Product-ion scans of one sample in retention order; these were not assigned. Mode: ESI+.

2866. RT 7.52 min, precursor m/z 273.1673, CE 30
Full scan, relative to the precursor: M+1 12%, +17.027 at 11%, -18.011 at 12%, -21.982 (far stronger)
273.167 / 100, 227.085 / 5, 84.081 / 2, 256.092 / 2, 89.060 / 2, 174.022 / 2, 87.044 / 2, 70.066 / 2

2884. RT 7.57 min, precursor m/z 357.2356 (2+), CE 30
89.060 / 100, 133.086 / 58, 340.209 / 52, 177.112 / 25, 73.029 / 17, 340.711 / 16, 221.138 / 15, 102.067 / 14, 80.055 / 14, 199.125 / 14, 243.151 / 9, 87.044 / 8, 124.081 / 6, 155.099 / 6, 459.280 / 5, 503.305 / 5, 58.042 / 4, 90.063 / 3

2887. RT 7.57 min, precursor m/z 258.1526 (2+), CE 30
164.094 / 100, 195.610 / 20, 126.091 / 19, 164.596 / 19, 186.605 / 10, 134.084 / 9, 390.214 / 6, 155.089 / 5, 70.066 / 4, 275.151 / 3, 196.111 / 3

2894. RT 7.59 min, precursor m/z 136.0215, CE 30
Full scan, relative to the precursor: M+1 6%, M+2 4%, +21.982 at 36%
136.022 / 100, 97.425 / 42, 51.369 / 37, 78.616 / 34, 91.545 / 33, 88.985 / 32

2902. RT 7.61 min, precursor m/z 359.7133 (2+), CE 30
89.060 / 100, 133.086 / 46, 569.313 / 33, 525.287 / 31, 351.201 / 26, 481.261 / 20, 188.103 / 18, 210.114 / 17, 87.044 / 14, 68.365 / 13, 177.112 / 13, 613.339 / 10, 342.215 / 9, 526.290 / 9, 232.129 / 8, 570.316 / 8, 351.703 / 7, 134.089 / 7

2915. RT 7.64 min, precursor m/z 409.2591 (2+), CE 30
87.044 / 100, 89.060 / 69, 133.086 / 40, 391.740 / 20, 177.112 / 14, 73.029 / 11, 131.070 / 11, 68.240 / 9, 80.055 / 9, 228.644 / 8, 221.139 / 7, 97.426 / 6, 113.060 / 6, 102.068 / 6, 340.209 / 6, 392.245 / 5, 383.230 / 5, 250.657 / 4

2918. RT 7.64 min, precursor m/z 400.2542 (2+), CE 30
87.044 / 100, 89.060 / 24, 383.228 / 18, 133.086 / 12, 101.060 / 10, 177.112 / 6, 400.259 / 6, 103.039 / 6, 59.050 / 6, 68.295 / 5, 219.123 / 5, 131.070 / 5, 73.029 / 3, 384.235 / 3

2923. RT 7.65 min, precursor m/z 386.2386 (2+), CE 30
89.060 / 100, 59.050 / 96, 369.249 / 57, 87.044 / 52, 103.039 / 49, 133.086 / 43, 117.091 / 24, 195.122 / 23, 177.112 / 22, 97.426 / 16, 221.139 / 14, 253.164 / 13, 360.207 / 13, 96.056 / 11, 199.125 / 9, 131.070 / 9, 243.150 / 9, 261.134 / 9

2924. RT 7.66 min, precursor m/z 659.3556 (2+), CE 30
659.356 / 100, 229.155 / 94, 1089.557 / 30, 226.155 / 28, 228.098 / 28, 157.061 / 27, 129.102 / 22, 985.570 / 20, 333.141 / 18, 175.071 / 15, 147.076 / 14, 493.290 / 14, 1090.561 / 13, 230.158 / 10, 246.109 / 10, 120.081 / 9, 986.577 / 9, 181.097 / 9

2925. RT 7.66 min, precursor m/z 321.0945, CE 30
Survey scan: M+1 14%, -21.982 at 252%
321.095 / 100, 70.066 / 10, 84.081 / 6, 130.086 / 3, 101.018 / 2

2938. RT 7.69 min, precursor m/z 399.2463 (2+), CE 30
89.060 / 100, 382.220 / 56, 133.086 / 47, 87.044 / 46, 69.034 / 24, 382.722 / 17, 99.044 / 14, 177.112 / 12, 111.044 / 12, 101.060 / 12, 263.150 / 10, 285.162 / 9, 103.039 / 9, 390.734 / 8, 73.029 / 8, 241.136 / 8, 155.070 / 8, 219.123 / 7

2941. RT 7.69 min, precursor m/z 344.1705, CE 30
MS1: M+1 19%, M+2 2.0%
89.060 / 100, 186.149 / 67, 84.081 / 65, 86.096 / 64, 70.065 / 62, 326.234 / 47, 87.044 / 45, 157.128 / 42

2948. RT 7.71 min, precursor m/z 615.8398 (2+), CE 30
229.155 / 100, 615.842 / 38, 493.288 / 32, 159.076 / 30, 131.082 / 26, 226.156 / 23, 536.807 / 22, 129.102 / 19, 1002.545 / 17, 120.081 / 16, 1003.522 / 12, 606.833 / 12, 246.109 / 10, 537.306 / 10, 493.791 / 9, 607.337 / 9, 376.224 / 9, 268.130 / 9

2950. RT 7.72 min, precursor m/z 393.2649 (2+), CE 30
89.060 / 100, 133.086 / 51, 87.044 / 37, 177.112 / 15, 723.430 / 13, 103.039 / 13, 740.463 / 12, 131.071 / 7, 97.421 / 7, 97.428 / 7, 149.023 / 6, 724.437 / 6, 221.139 / 6, 150.027 / 5, 375.708 / 5, 73.029 / 5, 175.096 / 4, 90.063 / 4

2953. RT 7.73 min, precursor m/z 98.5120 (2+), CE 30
81.070 / 100, 87.004 / 36, 113.964 / 34, 79.055 / 28, 69.106 / 24, 131.974 / 22, 55.055 / 13, 71.050 / 13, 98.512 / 12, 72.938 / 12, 57.936 / 10, 70.066 / 10, 154.597 / 10, 53.039 / 10, 162.786 / 9, 52.932 / 8, 96.009 / 8, 184.958 / 7

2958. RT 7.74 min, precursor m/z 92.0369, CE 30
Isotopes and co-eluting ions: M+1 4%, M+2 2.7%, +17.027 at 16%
89.002 / 100, 52.019 / 39, 80.236 / 25, 52.684 / 25

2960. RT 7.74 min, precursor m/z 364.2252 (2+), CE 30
89.060 / 100, 103.039 / 87, 133.086 / 59, 87.044 / 38, 177.112 / 28, 59.050 / 24, 347.199 / 24, 103.075 / 23, 221.138 / 21, 243.151 / 20, 73.029 / 19, 80.055 / 18, 199.125 / 17, 102.067 / 13, 355.712 / 11, 155.099 / 9, 124.081 / 8, 147.065 / 7

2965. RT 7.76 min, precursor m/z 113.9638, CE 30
68.269 / 100, 68.265 / 55, 97.427 / 49, 97.422 / 34, 61.869 / 27, 88.920 / 26, 60.276 / 24, 51.729 / 23, 56.082 / 23, 57.659 / 22

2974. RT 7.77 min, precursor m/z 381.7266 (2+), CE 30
89.060 / 100, 133.086 / 43, 569.313 / 33, 373.214 / 29, 177.112 / 22, 613.340 / 22, 525.286 / 20, 87.044 / 17, 188.104 / 13, 182.081 / 13, 364.229 / 11, 373.716 / 11, 210.117 / 11, 166.090 / 10, 164.071 / 8, 614.345 / 8, 192.066 / 8, 90.063 / 8

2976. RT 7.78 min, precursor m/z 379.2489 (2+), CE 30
89.060 / 100, 133.086 / 55, 362.222 / 47, 177.112 / 22, 362.724 / 16, 80.055 / 16, 73.029 / 16, 221.139 / 14, 102.068 / 13, 199.125 / 9, 87.044 / 8, 124.081 / 7, 370.736 / 7, 243.152 / 7, 155.099 / 6, 58.042 / 5, 503.306 / 3, 547.332 / 3

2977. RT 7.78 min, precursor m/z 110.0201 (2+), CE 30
69.558 / 100, 97.423 / 50, 215.803 / 44, 155.027 / 43, 129.213 / 42, 52.720 / 40, 70.009 / 39

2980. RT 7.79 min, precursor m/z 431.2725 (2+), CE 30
87.044 / 100, 89.060 / 75, 133.086 / 46, 413.753 / 21, 177.112 / 16, 73.029 / 11, 131.070 / 11, 250.658 / 9, 228.644 / 8, 221.138 / 7, 206.631 / 6, 80.055 / 5, 113.060 / 5, 414.260 / 5, 134.090 / 5, 102.068 / 5, 175.097 / 4, 103.039 / 4

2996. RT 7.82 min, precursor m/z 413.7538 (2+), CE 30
87.044 / 100, 89.060 / 74, 133.086 / 41, 177.112 / 16, 59.050 / 11, 68.168 / 9, 221.138 / 8, 73.029 / 8, 131.071 / 7, 102.068 / 5, 88.048 / 4, 80.055 / 4, 90.063 / 4, 219.123 / 4, 69.034 / 4, 157.087 / 4, 97.423 / 4, 239.149 / 4

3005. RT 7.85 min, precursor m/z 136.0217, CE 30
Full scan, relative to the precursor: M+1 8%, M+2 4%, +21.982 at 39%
68.084 / 100, 97.427 / 62, 136.022 / 52, 57.841 / 23

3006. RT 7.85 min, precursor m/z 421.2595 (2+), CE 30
89.060 / 100, 133.086 / 48, 404.233 / 39, 87.044 / 37, 69.034 / 25, 404.735 / 15, 177.112 / 15, 99.044 / 13, 412.748 / 12, 263.150 / 9, 103.039 / 8, 111.044 / 8, 155.070 / 7, 219.123 / 7, 166.088 / 7, 131.070 / 6, 285.161 / 5, 83.049 / 5

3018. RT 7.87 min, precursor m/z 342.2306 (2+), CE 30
89.060 / 100, 133.086 / 58, 177.112 / 41, 193.050 / 36, 199.125 / 32, 80.055 / 29, 73.029 / 24, 221.139 / 24, 325.203 / 19, 87.044 / 19, 102.068 / 16, 243.152 / 16, 296.183 / 16, 121.065 / 15, 155.098 / 13, 124.081 / 12, 70.066 / 11, 184.133 / 10

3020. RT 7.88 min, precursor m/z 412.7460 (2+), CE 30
89.060 / 100, 87.044 / 78, 133.086 / 58, 59.050 / 36, 177.112 / 22, 239.150 / 15, 69.034 / 14, 117.091 / 12, 99.044 / 10, 73.029 / 10, 221.138 / 9, 103.039 / 8, 263.148 / 8, 404.229 / 8, 131.070 / 8, 297.190 / 7, 241.135 / 7, 69.486 / 6

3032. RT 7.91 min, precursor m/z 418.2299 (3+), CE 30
129.102 / 100, 391.233 / 93, 749.368 / 81, 301.156 / 73, 120.081 / 71, 180.102 / 66, 147.113 / 65, 217.134 / 63, 418.232 / 63, 504.317 / 59, 130.086 / 43, 302.161 / 41, 197.081 / 39, 981.900 / 33, 304.305 / 29

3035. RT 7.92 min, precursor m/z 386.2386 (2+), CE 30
89.060 / 100, 103.039 / 85, 133.086 / 60, 87.044 / 34, 221.138 / 24, 177.112 / 24, 59.050 / 20, 103.075 / 18, 73.029 / 18, 369.212 / 18, 80.055 / 15, 199.125 / 13, 377.725 / 13, 243.151 / 12, 102.067 / 11, 265.164 / 8, 147.065 / 8, 124.081 / 7

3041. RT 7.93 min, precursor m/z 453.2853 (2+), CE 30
87.044 / 100, 89.060 / 72, 133.086 / 40, 177.112 / 16, 435.767 / 15, 67.999 / 13, 73.029 / 12, 131.070 / 10, 102.068 / 9, 80.055 / 9, 436.267 / 8, 97.423 / 8, 221.139 / 8, 228.645 / 8, 68.004 / 7, 175.097 / 6, 243.152 / 6, 113.060 / 5

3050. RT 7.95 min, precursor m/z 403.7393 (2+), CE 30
89.060 / 100, 133.086 / 49, 613.344 / 23, 395.226 / 22, 177.112 / 18, 657.368 / 17, 569.313 / 16, 232.129 / 15, 210.116 / 15, 188.103 / 14, 395.729 / 13, 525.286 / 11, 87.044 / 11, 386.240 / 10, 166.090 / 9, 90.063 / 8, 254.142 / 7, 614.341 / 7

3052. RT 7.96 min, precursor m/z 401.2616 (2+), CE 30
89.060 / 100, 133.086 / 61, 384.236 / 44, 177.112 / 24, 384.737 / 16, 73.029 / 16, 221.139 / 16, 80.055 / 15, 102.068 / 13, 199.125 / 12, 392.749 / 10, 243.152 / 10, 87.044 / 10, 124.081 / 7, 155.099 / 7, 58.042 / 4, 393.249 / 4, 146.094 / 3

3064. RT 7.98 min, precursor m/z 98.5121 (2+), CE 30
81.070 / 100, 79.055 / 38, 87.004 / 29, 113.964 / 23, 69.106 / 17, 57.935 / 15, 131.974 / 14, 70.066 / 13, 72.938 / 12, 98.512 / 12, 88.005 / 11, 97.010 / 10, 55.055 / 9, 96.010 / 9, 56.943 / 7, 65.965 / 7, 169.195 / 7, 53.577 / 7

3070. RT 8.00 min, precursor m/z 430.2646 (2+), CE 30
89.060 / 100, 87.044 / 62, 103.039 / 60, 133.086 / 57, 177.112 / 16, 68.200 / 16, 404.230 / 16, 73.029 / 13, 109.057 / 9, 103.076 / 9, 131.070 / 9, 229.652 / 9, 221.139 / 9, 421.752 / 7, 243.151 / 7, 88.076 / 7, 382.219 / 7, 413.750 / 7

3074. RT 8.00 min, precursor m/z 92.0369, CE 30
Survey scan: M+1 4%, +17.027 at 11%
52.019 / 100, 89.002 / 63, 70.600 / 39

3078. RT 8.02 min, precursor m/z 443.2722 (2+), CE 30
89.060 / 100, 133.086 / 51, 87.044 / 44, 426.246 / 40, 69.034 / 18, 434.759 / 17, 426.748 / 17, 101.060 / 15, 177.112 / 13, 99.044 / 11, 427.252 / 9, 435.261 / 8, 111.044 / 8, 263.149 / 8, 241.136 / 8, 73.029 / 8, 285.163 / 7, 155.071 / 7

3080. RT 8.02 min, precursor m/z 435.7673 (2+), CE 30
87.044 / 100, 89.060 / 85, 133.086 / 44, 177.112 / 17, 69.034 / 9, 73.029 / 9, 131.070 / 9, 221.139 / 8, 113.060 / 7, 80.055 / 6, 175.097 / 5, 199.125 / 5, 103.039 / 5, 228.644 / 5, 826.497 / 4, 107.070 / 4, 99.044 / 4, 102.067 / 4

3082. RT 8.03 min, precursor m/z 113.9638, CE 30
68.986 / 100, 97.425 / 53, 107.313 / 30, 58.070 / 29, 53.294 / 28, 106.989 / 27, 95.556 / 27, 50.781 / 25, 57.276 / 23

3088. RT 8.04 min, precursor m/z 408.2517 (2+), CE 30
89.060 / 100, 103.039 / 66, 133.086 / 56, 87.044 / 35, 391.225 / 26, 177.112 / 21, 73.029 / 13, 80.055 / 12, 399.738 / 11, 221.138 / 11, 391.727 / 10, 131.070 / 9, 102.068 / 9, 59.050 / 7, 243.152 / 7, 362.222 / 7, 199.125 / 6, 103.075 / 6

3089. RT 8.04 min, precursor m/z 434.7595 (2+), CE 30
89.060 / 100, 87.044 / 94, 133.086 / 66, 68.265 / 24, 69.034 / 21, 177.112 / 17, 99.044 / 12, 73.029 / 12, 103.039 / 11, 241.136 / 10, 131.071 / 9, 97.423 / 9, 111.044 / 9, 219.122 / 8, 80.055 / 7, 426.244 / 7, 221.138 / 6, 113.059 / 6

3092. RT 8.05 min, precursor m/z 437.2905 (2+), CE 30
89.060 / 100, 133.086 / 45, 87.044 / 35, 828.516 / 16, 103.039 / 14, 177.112 / 13, 131.070 / 7, 811.488 / 7, 221.138 / 7, 73.029 / 7, 829.517 / 6, 180.102 / 5, 90.063 / 5, 812.485 / 4, 80.055 / 4, 134.090 / 4, 428.780 / 4, 771.869 / 4

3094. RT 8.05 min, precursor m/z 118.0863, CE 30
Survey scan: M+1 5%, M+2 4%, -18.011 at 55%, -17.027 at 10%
84.724 / 100

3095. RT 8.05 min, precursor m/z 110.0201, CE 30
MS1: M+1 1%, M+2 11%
69.559 / 100, 100.400 / 50, 92.399 / 48, 60.767 / 47, 81.014 / 42, 97.422 / 39, 72.249 / 38, 56.810 / 36

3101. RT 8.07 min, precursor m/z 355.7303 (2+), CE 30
89.060 / 100, 59.050 / 58, 133.086 / 55, 73.029 / 36, 117.091 / 27, 339.238 / 26, 177.112 / 24, 80.055 / 23, 102.067 / 22, 221.139 / 21, 155.099 / 17, 87.044 / 16, 199.126 / 16, 98.096 / 15, 211.181 / 13, 239.176 / 12, 58.042 / 10, 175.133 / 9

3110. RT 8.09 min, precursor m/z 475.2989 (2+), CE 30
87.044 / 100, 89.060 / 76, 133.086 / 42, 457.782 / 18, 177.112 / 16, 73.029 / 12, 131.070 / 9, 221.139 / 7, 117.091 / 7, 228.643 / 7, 458.296 / 6, 250.657 / 6, 113.060 / 6, 102.067 / 5, 80.055 / 5, 229.652 / 5, 272.670 / 4, 284.178 / 4

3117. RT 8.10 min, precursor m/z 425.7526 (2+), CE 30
89.060 / 100, 133.086 / 54, 417.240 / 25, 613.340 / 23, 657.366 / 21, 188.103 / 18, 177.112 / 18, 232.130 / 16, 210.116 / 16, 701.388 / 14, 97.424 / 13, 417.741 / 12, 87.044 / 10, 569.314 / 10, 254.143 / 9, 166.090 / 9, 658.371 / 7, 90.063 / 7

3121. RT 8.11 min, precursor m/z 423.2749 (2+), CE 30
89.060 / 100, 133.086 / 60, 406.248 / 34, 177.112 / 23, 73.029 / 15, 221.138 / 15, 80.055 / 14, 406.750 / 13, 414.762 / 12, 102.067 / 12, 87.044 / 11, 199.125 / 8, 243.152 / 8, 124.081 / 6, 415.263 / 6, 155.099 / 5, 265.164 / 5, 229.652 / 4

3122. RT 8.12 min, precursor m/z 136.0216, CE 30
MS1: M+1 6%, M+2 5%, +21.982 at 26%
68.081 / 100, 136.022 / 43, 81.973 / 14, 78.091 / 14

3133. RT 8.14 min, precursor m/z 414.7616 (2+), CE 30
89.060 / 100, 133.086 / 60, 177.112 / 26, 87.044 / 17, 73.029 / 15, 221.139 / 15, 80.055 / 12, 103.039 / 12, 199.125 / 11, 102.068 / 10, 406.249 / 8, 243.152 / 7, 155.099 / 6, 124.081 / 4, 131.070 / 4, 90.063 / 4, 134.089 / 3, 73.065 / 3

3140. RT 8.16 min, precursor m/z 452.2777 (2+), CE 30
89.060 / 100, 103.039 / 63, 133.086 / 60, 87.044 / 58, 177.112 / 22, 80.055 / 17, 73.029 / 15, 434.759 / 11, 131.070 / 10, 221.139 / 9, 102.068 / 9, 426.245 / 9, 243.151 / 8, 68.676 / 8, 251.666 / 8, 147.066 / 7, 435.255 / 7, 404.234 / 6

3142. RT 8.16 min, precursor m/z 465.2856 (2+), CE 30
89.060 / 100, 133.086 / 54, 87.044 / 37, 448.259 / 29, 456.773 / 22, 69.034 / 21, 448.761 / 17, 177.112 / 15, 457.275 / 14, 99.044 / 11, 111.044 / 11, 155.071 / 7, 68.537 / 6, 103.039 / 6, 241.136 / 6, 307.175 / 6, 122.065 / 5, 263.149 / 5

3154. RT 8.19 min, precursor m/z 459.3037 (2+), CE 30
89.060 / 100, 180.102 / 76, 303.171 / 60, 133.086 / 49, 87.044 / 36, 177.112 / 18, 872.544 / 18, 103.039 / 17, 124.075 / 11, 855.519 / 10, 68.079 / 9, 68.082 / 7, 304.174 / 6, 290.103 / 6, 873.536 / 6, 131.070 / 6, 450.790 / 6, 157.061 / 5

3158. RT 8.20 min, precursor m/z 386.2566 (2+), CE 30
89.060 / 100, 133.086 / 54, 340.210 / 33, 73.029 / 25, 102.067 / 24, 177.112 / 23, 193.050 / 22, 80.055 / 21, 369.230 / 20, 97.424 / 20, 221.138 / 18, 87.044 / 18, 199.125 / 15, 243.152 / 13, 70.066 / 13, 124.081 / 11, 340.710 / 10, 369.734 / 10

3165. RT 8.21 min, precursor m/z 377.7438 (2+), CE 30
89.060 / 100, 133.086 / 64, 73.029 / 29, 177.112 / 28, 199.125 / 25, 221.139 / 25, 80.055 / 25, 102.068 / 22, 87.044 / 17, 68.064 / 17, 155.099 / 13, 340.210 / 12, 97.426 / 10, 243.152 / 9, 124.081 / 9, 59.050 / 8, 164.104 / 8, 146.094 / 6

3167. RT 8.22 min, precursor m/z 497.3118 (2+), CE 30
87.044 / 100, 89.060 / 63, 133.086 / 41, 177.112 / 15, 479.792 / 11, 73.029 / 9, 480.295 / 8, 131.071 / 8, 250.657 / 7, 80.055 / 6, 221.139 / 6, 228.644 / 5, 88.048 / 5, 102.068 / 4, 113.060 / 4, 229.652 / 4, 199.125 / 4, 70.066 / 4

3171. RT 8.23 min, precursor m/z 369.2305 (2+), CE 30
89.060 / 100, 133.086 / 57, 73.029 / 47, 80.055 / 34, 87.044 / 28, 177.112 / 26, 102.068 / 19, 124.081 / 17, 155.099 / 15, 58.042 / 14, 146.093 / 13, 199.125 / 12, 131.071 / 11, 59.050 / 9, 73.065 / 7, 285.406 / 7, 476.219 / 7, 70.066 / 6

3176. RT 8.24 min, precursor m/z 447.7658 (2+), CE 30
89.060 / 100, 133.086 / 58, 439.253 / 23, 701.396 / 22, 657.367 / 21, 67.773 / 19, 177.112 / 17, 87.044 / 15, 613.341 / 14, 188.103 / 14, 232.129 / 14, 90.063 / 12, 210.117 / 11, 569.319 / 11, 439.756 / 10, 166.090 / 10, 254.143 / 10, 745.417 / 9

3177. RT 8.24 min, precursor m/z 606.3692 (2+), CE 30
87.044 / 100, 89.060 / 55, 133.086 / 36, 589.344 / 35, 606.373 / 34, 177.112 / 14, 343.166 / 8, 103.039 / 7, 131.070 / 6, 589.843 / 5, 117.055 / 5, 219.123 / 5, 590.345 / 5, 597.857 / 4, 195.122 / 3, 283.176 / 3

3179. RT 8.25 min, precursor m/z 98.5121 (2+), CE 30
81.070 / 100, 79.055 / 33, 87.004 / 31, 113.964 / 20, 69.108 / 19, 72.938 / 17, 70.066 / 16, 131.974 / 13, 88.004 / 10, 116.995 / 10, 97.010 / 10, 98.512 / 9, 71.050 / 8, 96.009 / 8, 55.055 / 8, 57.935 / 7, 90.948 / 7, 66.663 / 6

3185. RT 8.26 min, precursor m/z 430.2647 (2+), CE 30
89.060 / 100, 103.039 / 69, 133.086 / 58, 87.044 / 35, 177.112 / 20, 73.029 / 16, 421.752 / 16, 221.139 / 14, 413.239 / 13, 80.055 / 12, 102.068 / 9, 103.076 / 9, 243.152 / 8, 155.099 / 7, 199.125 / 7, 90.063 / 7, 124.081 / 7, 131.070 / 6

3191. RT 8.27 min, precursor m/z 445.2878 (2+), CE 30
89.060 / 100, 133.086 / 56, 428.262 / 25, 177.112 / 21, 73.029 / 14, 221.138 / 14, 436.775 / 13, 80.055 / 13, 87.044 / 13, 428.763 / 11, 102.068 / 10, 199.125 / 9, 243.152 / 7, 437.277 / 7, 124.081 / 5, 229.652 / 4, 265.165 / 4, 155.099 / 4

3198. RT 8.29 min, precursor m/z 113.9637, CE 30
67.934 / 100, 67.930 / 38, 59.003 / 18, 56.066 / 18, 100.047 / 16

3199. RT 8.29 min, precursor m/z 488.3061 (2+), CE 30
101.060 / 100, 89.060 / 84, 87.044 / 83, 133.086 / 58, 471.279 / 38, 488.307 / 35, 177.112 / 18, 103.039 / 12, 97.428 / 11, 131.070 / 11, 73.029 / 10, 470.772 / 10, 413.238 / 9, 479.285 / 8, 69.034 / 7, 99.044 / 6, 219.122 / 6, 472.282 / 6

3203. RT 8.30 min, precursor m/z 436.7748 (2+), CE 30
89.060 / 100, 133.086 / 55, 177.112 / 24, 103.039 / 22, 87.044 / 20, 221.138 / 15, 73.029 / 14, 80.055 / 11, 199.125 / 10, 102.068 / 9, 243.152 / 7, 428.261 / 6, 131.070 / 5, 124.081 / 5, 155.099 / 4, 107.070 / 3, 420.228 / 3, 90.063 / 3

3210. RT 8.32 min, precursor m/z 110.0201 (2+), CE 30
69.560 / 100, 210.382 / 49, 97.427 / 48, 75.468 / 47, 132.775 / 47, 111.877 / 43, 70.769 / 42, 81.572 / 41, 61.655 / 40, 54.287 / 39, 79.226 / 39, 56.410 / 35

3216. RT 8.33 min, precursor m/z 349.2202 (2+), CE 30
89.060 / 100, 73.029 / 95, 133.086 / 61, 117.055 / 47, 318.197 / 35, 177.112 / 27, 221.139 / 18, 59.050 / 18, 68.047 / 17, 80.055 / 14, 87.044 / 13, 318.697 / 12, 124.081 / 10, 102.067 / 8, 97.423 / 8, 199.125 / 8, 459.279 / 5, 205.108 / 5

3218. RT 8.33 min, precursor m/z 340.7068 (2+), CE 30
89.060 / 100, 73.029 / 95, 133.086 / 60, 117.055 / 33, 177.112 / 22, 59.050 / 20, 80.055 / 14, 67.994 / 13, 102.068 / 12, 87.044 / 11, 97.426 / 10, 221.139 / 9, 146.094 / 9, 199.125 / 9, 101.060 / 8, 155.099 / 8, 124.081 / 8, 58.042 / 7

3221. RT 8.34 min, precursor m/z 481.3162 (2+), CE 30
89.060 / 100, 133.086 / 49, 87.044 / 32, 916.565 / 24, 177.112 / 21, 103.039 / 15, 68.120 / 12, 917.570 / 11, 472.806 / 11, 899.535 / 8, 221.139 / 7, 131.070 / 7, 473.307 / 6, 900.540 / 5, 73.029 / 5, 97.427 / 5, 90.063 / 4, 134.090 / 4

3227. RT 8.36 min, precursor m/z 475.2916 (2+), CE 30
229.155 / 100, 70.066 / 50, 89.060 / 15, 120.081 / 14, 72.081 / 8, 103.039 / 8, 87.044 / 8, 219.150 / 7, 133.086 / 7, 230.158 / 6, 475.294 / 4, 247.145 / 3

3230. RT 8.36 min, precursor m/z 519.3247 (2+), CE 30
87.044 / 100, 89.060 / 82, 133.086 / 54, 501.807 / 16, 177.112 / 16, 73.029 / 12, 131.070 / 11, 502.324 / 10, 228.644 / 9, 80.055 / 7, 492.801 / 7, 250.657 / 7, 272.670 / 7, 221.139 / 5, 299.061 / 5, 102.067 / 5, 113.060 / 5, 229.652 / 5

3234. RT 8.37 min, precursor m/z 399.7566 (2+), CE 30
89.060 / 100, 133.086 / 59, 59.050 / 42, 177.112 / 31, 73.029 / 29, 221.139 / 24, 67.882 / 23, 199.125 / 22, 383.264 / 22, 117.091 / 18, 102.068 / 18, 87.044 / 18, 80.055 / 16, 155.099 / 14, 124.081 / 11, 97.424 / 11, 243.152 / 10, 71.086 / 8

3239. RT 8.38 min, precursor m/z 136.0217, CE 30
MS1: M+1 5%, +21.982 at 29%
67.992 / 100, 136.021 / 27, 70.885 / 14, 100.033 / 12, 122.979 / 12

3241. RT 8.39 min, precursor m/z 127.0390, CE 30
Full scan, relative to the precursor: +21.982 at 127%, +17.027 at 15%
110.118 / 100, 70.602 / 89, 62.594 / 84

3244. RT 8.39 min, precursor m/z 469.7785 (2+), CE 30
89.060 / 100, 133.086 / 50, 461.266 / 29, 701.395 / 18, 177.112 / 16, 657.368 / 15, 232.129 / 15, 745.420 / 15, 210.116 / 14, 188.103 / 12, 87.044 / 12, 254.142 / 12, 166.090 / 11, 461.768 / 11, 613.342 / 11, 789.449 / 10, 90.063 / 7, 452.280 / 7

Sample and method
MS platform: Thermo Scientific Q Exactive Plus
